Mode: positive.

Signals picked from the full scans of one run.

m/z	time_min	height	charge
400.397	15.14	4.9e1	-
225.000	15.14	4.2e1	-
543.475	15.15	1.3e2	-
471.475	15.15	1.2e2	-
631.602	15.15	9.4e1	-
676.662	15.15	7.9e1	-
698.638	15.15	6.9e1	-
668.607	15.15	6.6e1	-
570.610	15.15	5.1e1	-
512.421	15.16	1.2e2	-
596.510	15.16	7.5e1	-
663.662	15.16	6.8e1	-
458.379	15.16	6.5e1	-
339.273	15.16	5.4e1	-
494.229	15.16	5.2e1	-
349.274	15.16	4.1e1	-
593.580	15.17	1.6e2	-
575.539	15.17	1.2e2	-
486.408	15.17	9.8e1	-
500.519	15.17	7.6e1	-
686.653	15.17	7.0e1	-
430.448	15.17	4.9e1	-
117.968	15.17	4.5e1	-
685.638	15.17	4.2e1	-
416.424	15.17	4.2e1	-
140.965	15.17	3.7e1	-
677.677	15.17	3.6e1	-
642.591	15.18	1.4e2	-
421.353	15.18	1.2e2	-
396.351	15.18	1.1e2	-
658.628	15.18	1.1e2	-
397.277	15.18	9.1e1	1
535.251	15.18	6.2e1	-
491.445	15.19	1.7e2	-
554.460	15.19	1.2e2	-
635.631	15.19	1.1e2	-
472.489	15.19	1.0e2	-
569.584	15.19	9.6e1	-
486.504	15.19	7.4e1	-
394.353	15.19	7.2e1	-
366.320	15.19	6.8e1	-
407.349	15.19	6.2e1	-
444.355	15.19	5.7e1	-
511.401	15.19	5.4e1	-
381.211	15.19	4.7e1	-
378.325	15.19	4.2e1	-
256.922	15.19	3.9e1	-
610.620	15.20	1.9e2	1
529.455	15.20	1.5e2	-
573.513	15.20	1.2e2	-
489.421	15.20	1.2e2	-
446.372	15.20	1.0e2	-
640.579	15.20	1.0e2	-
702.536	15.20	7.9e1	-
146.989	15.20	6.2e1	-
241.893	15.20	6.2e1	-
384.360	15.20	5.3e1	-
400.389	15.20	5.2e1	-
569.469	15.20	4.8e1	-
137.970	15.20	4.4e1	-
683.632	15.20	4.1e1	-
405.322	15.20	3.9e1	-
223.994	15.20	2.0e2	-
489.427	15.20	1.3e2	-
435.369	15.20	1.0e2	-
243.891	15.20	9.8e1	-
661.642	15.20	7.7e1	-
651.658	15.20	7.6e1	-
414.411	15.20	7.4e1	-
675.651	15.20	7.1e1	-
627.563	15.20	4.9e1	-
327.274	15.20	4.8e1	-
439.409	15.21	1.1e2	-
512.413	15.21	1.0e2	-
582.492	15.21	7.9e1	-
629.584	15.21	7.6e1	-
383.219	15.21	7.0e1	-
352.300	15.21	4.9e1	-
141.001	15.22	1.6e2	-
471.480	15.22	1.5e2	-
422.378	15.22	1.2e2	-
623.629	15.22	1.1e2	-
428.424	15.22	1.1e2	-
654.601	15.22	1.1e2	-
100.016	15.22	1.0e2	-
645.610	15.22	1.0e2	-
652.667	15.22	8.3e1	-
746.560	15.22	7.5e1	-
413.387	15.22	6.6e1	-
102.132	15.22	6.4e1	-
430.441	15.22	5.7e1	-
704.705	15.22	5.0e1	-
382.355	15.22	4.5e1	-
429.433	15.22	3.7e1	-
110.022	15.23	1.3e2	-
635.624	15.23	1.2e2	-
597.614	15.23	8.2e1	-
458.379	15.23	7.2e1	-
663.654	15.23	7.1e1	-
443.343	15.23	6.7e1	-
383.224	15.23	5.5e1	-
339.280	15.23	5.5e1	-
338.348	15.23	4.5e1	-
716.700	15.23	4.1e1	-
404.331	15.23	3.7e1	-
513.522	15.24	1.7e2	-
455.441	15.24	1.5e2	-
412.395	15.24	9.8e1	-
411.371	15.24	9.5e1	-
671.634	15.24	4.7e1	-
659.519	15.24	4.5e1	-
673.520	15.24	4.1e1	-
313.258	15.24	3.9e1	-
568.476	15.25	9.2e1	-
500.514	15.25	8.5e1	-
113.970	15.25	8.0e1	-
700.668	15.25	7.2e1	-
666.685	15.25	5.4e1	-
382.348	15.25	4.9e1	-
156.997	15.25	4.8e1	-
710.653	15.25	4.2e1	-
531.473	15.25	1.7e2	-
601.545	15.25	1.1e2	-
457.461	15.25	9.7e1	-
419.345	15.25	7.8e1	-
101.014	15.25	5.7e1	-
726.668	15.25	5.2e1	-
302.905	15.25	5.2e1	-
111.330	15.25	5.0e1	-
673.651	15.25	4.9e1	-
653.681	15.25	4.3e1	-
583.596	15.26	9.2e1	-
101.512	15.26	7.5e1	-
397.350	15.26	7.3e1	-
556.587	15.26	6.6e1	-
669.288	15.26	6.3e1	-
432.364	15.26	6.2e1	-
583.495	15.26	5.8e1	-
186.986	15.27	1.7e2	-
112.523	15.27	1.3e2	-
612.546	15.27	1.3e2	-
597.624	15.27	8.2e1	-
165.996	15.27	7.1e1	-
380.334	15.27	7.0e1	-
418.342	15.27	5.8e1	-
483.369	15.27	5.3e1	-
704.542	15.27	4.5e1	-
598.528	15.28	1.6e2	1
141.991	15.28	1.4e2	-
527.538	15.28	1.3e2	-
460.393	15.28	1.1e2	-
487.393	15.28	1.0e2	-
363.286	15.28	6.6e1	-
431.348	15.28	5.7e1	-
352.300	15.28	5.3e1	-
415.315	15.28	4.7e1	-
143.966	15.29	1.9e2	-
555.182	15.29	1.7e2	-
650.657	15.29	1.3e2	-
486.505	15.29	9.1e1	-
698.631	15.29	8.9e1	-
654.590	15.29	8.7e1	-
514.538	15.29	8.0e1	-
394.348	15.29	7.9e1	-
313.912	15.29	7.6e1	-
665.656	15.29	7.5e1	-
597.513	15.29	7.1e1	-
407.343	15.29	6.5e1	-
666.676	15.29	6.4e1	-
256.273	15.29	6.2e1	-
374.109	15.29	5.6e1	-
381.332	15.29	5.4e1	-
568.195	15.30	1.5e2	1
660.643	15.30	1.5e2	-
601.550	15.30	1.2e2	-
500.422	15.30	1.2e2	-
396.346	15.30	1.1e2	-
520.145	15.30	9.3e1	-
611.631	15.30	9.2e1	-
658.503	15.30	8.8e1	-
414.410	15.30	6.9e1	-
111.283	15.30	6.3e1	-
710.643	15.30	6.3e1	-
339.275	15.30	5.2e1	-
592.269	15.30	4.5e1	-
539.165	15.30	4.4e1	-
384.363	15.30	4.3e1	-
575.111	15.30	4.1e1	-
514.442	15.31	1.5e2	-
556.184	15.31	1.4e2	-
475.408	15.31	1.3e2	-
499.407	15.31	9.7e1	-
559.141	15.31	7.8e1	-
158.971	15.31	5.8e1	-
224.996	15.31	5.8e1	-
691.689	15.31	4.6e1	-
355.076	15.31	4.5e1	-
283.285	15.31	4.5e1	-
515.549	15.31	3.7e1	-
697.650	15.31	3.6e1	-
571.491	15.31	1.6e2	-
513.527	15.31	1.4e2	-
626.580	15.31	1.3e2	-
537.158	15.31	1.1e2	-
638.659	15.31	1.1e2	1
700.658	15.31	8.1e1	-
382.343	15.31	5.5e1	-
519.142	15.32	1.2e2	-
435.374	15.32	1.2e2	-
487.401	15.32	1.0e2	-
156.999	15.32	5.7e1	-
545.493	15.33	1.9e2	-
568.488	15.33	1.1e2	-
513.417	15.33	8.4e1	-
392.315	15.33	5.8e1	-
697.624	15.33	4.5e1	-
430.343	15.33	4.3e1	-
183.973	15.33	4.2e1	-
386.375	15.33	3.9e1	-
385.361	15.33	3.8e1	-
410.366	15.34	1.6e2	-
595.597	15.34	1.5e2	-
540.452	15.34	1.4e2	-
555.468	15.34	9.8e1	-
651.651	15.34	8.8e1	-
541.452	15.34	8.6e1	-
684.638	15.34	8.5e1	-
457.466	15.34	8.2e1	-
414.406	15.34	8.0e1	-
665.670	15.34	6.4e1	-
339.280	15.34	6.1e1	-
270.285	15.34	5.6e1	-
291.260	15.34	3.9e1	-
499.507	15.35	1.6e2	-
485.492	15.35	1.5e2	-
396.352	15.35	1.2e2	-
434.376	15.35	1.2e2	-
569.584	15.35	1.2e2	-
391.295	15.35	1.1e2	-
243.892	15.35	1.0e2	-
444.456	15.35	8.0e1	-
677.672	15.35	6.2e1	-
724.660	15.35	3.9e1	-
225.000	15.35	3.8e1	-
440.364	15.36	1.5e2	-
434.379	15.36	1.2e2	-
582.503	15.36	1.1e2	-
645.617	15.36	9.0e1	-
420.364	15.36	8.6e1	-
383.346	15.36	7.0e1	-
394.353	15.36	6.9e1	-
685.627	15.36	6.2e1	-
158.968	15.36	4.9e1	-
484.385	15.36	1.7e2	-
690.680	15.36	9.4e1	-
158.974	15.36	6.7e1	-
689.668	15.36	6.1e1	-
768.560	15.36	4.7e1	-
687.665	15.36	4.4e1	-
341.298	15.36	3.8e1	-
664.673	15.37	1.1e2	-
427.396	15.37	8.4e1	-
397.345	15.37	8.1e1	-
341.929	15.37	7.2e1	-
458.371	15.37	6.9e1	-
354.305	15.37	6.4e1	-
429.427	15.37	4.3e1	-
381.335	15.37	4.1e1	-
341.287	15.37	3.6e1	-
626.573	15.38	1.4e2	-
426.413	15.38	1.4e2	-
421.354	15.38	1.2e2	-
512.421	15.38	1.1e2	-
676.673	15.38	1.0e2	-
668.620	15.38	9.4e1	-
395.347	15.38	5.7e1	-
642.594	15.39	1.6e2	-
391.298	15.39	1.3e2	-
542.576	15.39	8.3e1	-
432.359	15.39	7.7e1	-
377.317	15.39	6.6e1	-
629.475	15.39	5.4e1	-
375.278	15.39	4.4e1	-
760.571	15.39	3.8e1	-
463.398	15.40	1.7e2	-
472.392	15.40	9.5e1	-
746.567	15.40	7.1e1	-
444.363	15.40	5.8e1	-
685.638	15.40	5.3e1	-
711.651	15.40	4.9e1	-
368.325	15.40	4.7e1	-
689.537	15.40	4.3e1	-
361.260	15.40	4.2e1	-
114.020	15.40	3.9e1	-
422.378	15.41	1.4e2	-
396.347	15.41	1.2e2	-
460.397	15.41	1.2e2	-
629.581	15.41	1.2e2	-
659.637	15.41	8.2e1	-
627.566	15.41	7.2e1	-
393.327	15.41	6.0e1	-
660.497	15.41	5.0e1	-
730.717	15.41	4.3e1	-
283.288	15.41	4.2e1	-
639.546	15.41	4.2e1	-
589.553	15.42	1.8e2	-
453.423	15.42	1.8e2	-
645.608	15.42	1.1e2	-
658.514	15.42	8.9e1	-
494.812	15.42	5.6e1	-
794.578	15.42	4.6e1	-
744.573	15.42	4.5e1	-
760.581	15.42	4.4e1	-
357.261	15.42	3.7e1	-
624.545	15.42	1.0e2	-
639.656	15.42	8.6e1	-
696.632	15.42	8.1e1	-
641.591	15.42	7.6e1	-
638.554	15.42	7.2e1	-
598.626	15.42	7.2e1	-
256.269	15.42	5.7e1	-
365.294	15.42	5.2e1	-
405.323	15.42	5.1e1	-
499.510	15.43	1.8e2	-
587.532	15.43	1.5e2	-
540.443	15.43	1.1e2	-
512.409	15.43	1.1e2	-
597.614	15.43	1.1e2	-
419.338	15.43	9.5e1	-
284.917	15.43	9.3e1	-
394.349	15.43	7.2e1	-
630.460	15.43	4.3e1	-
500.521	15.44	1.3e2	-
583.603	15.44	1.1e2	-
528.560	15.44	9.9e1	-
457.461	15.44	8.4e1	-
379.317	15.44	7.8e1	-
399.369	15.44	7.3e1	-
415.317	15.44	5.2e1	-
300.908	15.44	4.1e1	-
465.425	15.45	1.9e2	-
626.562	15.45	1.4e2	-
449.391	15.46	1.4e2	-
557.486	15.46	1.4e2	-
501.423	15.46	1.3e2	-
664.666	15.46	1.1e2	-
142.996	15.46	9.2e1	-
651.662	15.46	9.1e1	-
471.476	15.47	1.4e2	-
676.665	15.47	1.2e2	-
472.489	15.47	1.1e2	-
409.359	15.47	9.9e1	-
663.663	15.47	9.8e1	-
528.550	15.47	9.7e1	-
527.438	15.47	9.2e1	-
657.607	15.47	9.2e1	-
678.685	15.47	8.8e1	-
458.471	15.47	8.4e1	-
401.293	15.47	7.5e1	-
430.450	15.47	5.3e1	-
158.968	15.47	4.9e1	-
527.542	15.47	1.7e2	-
654.598	15.47	1.3e2	-
460.391	15.47	1.3e2	-
461.390	15.47	1.1e2	-
610.512	15.47	1.0e2	-
542.576	15.47	1.0e2	-
692.676	15.47	8.8e1	-
671.616	15.47	8.0e1	-
380.329	15.47	6.6e1	-
703.558	15.47	6.0e1	-
327.273	15.47	5.7e1	-
726.653	15.47	5.6e1	-
245.888	15.47	5.1e1	-
302.905	15.47	5.0e1	-
325.265	15.47	4.7e1	-
487.512	15.47	4.0e1	-
271.280	15.48	1.1e2	-
427.392	15.48	8.2e1	-
712.638	15.48	7.2e1	-
352.300	15.48	5.7e1	-
794.598	15.48	4.7e1	-
300.903	15.48	4.2e1	-
463.406	15.49	1.6e2	-
440.426	15.49	1.6e2	-
514.437	15.49	1.5e2	-
141.990	15.49	1.2e2	-
446.379	15.49	9.7e1	-
584.615	15.49	8.0e1	-
395.342	15.49	5.5e1	-
156.997	15.49	3.8e1	-
370.349	15.49	3.6e1	-
499.505	15.50	1.6e2	-
666.596	15.50	7.2e1	-
689.664	15.50	7.0e1	-
377.311	15.50	5.7e1	-
718.707	15.50	5.5e1	-
469.350	15.50	4.8e1	-
270.283	15.50	4.2e1	-
430.342	15.50	4.1e1	-
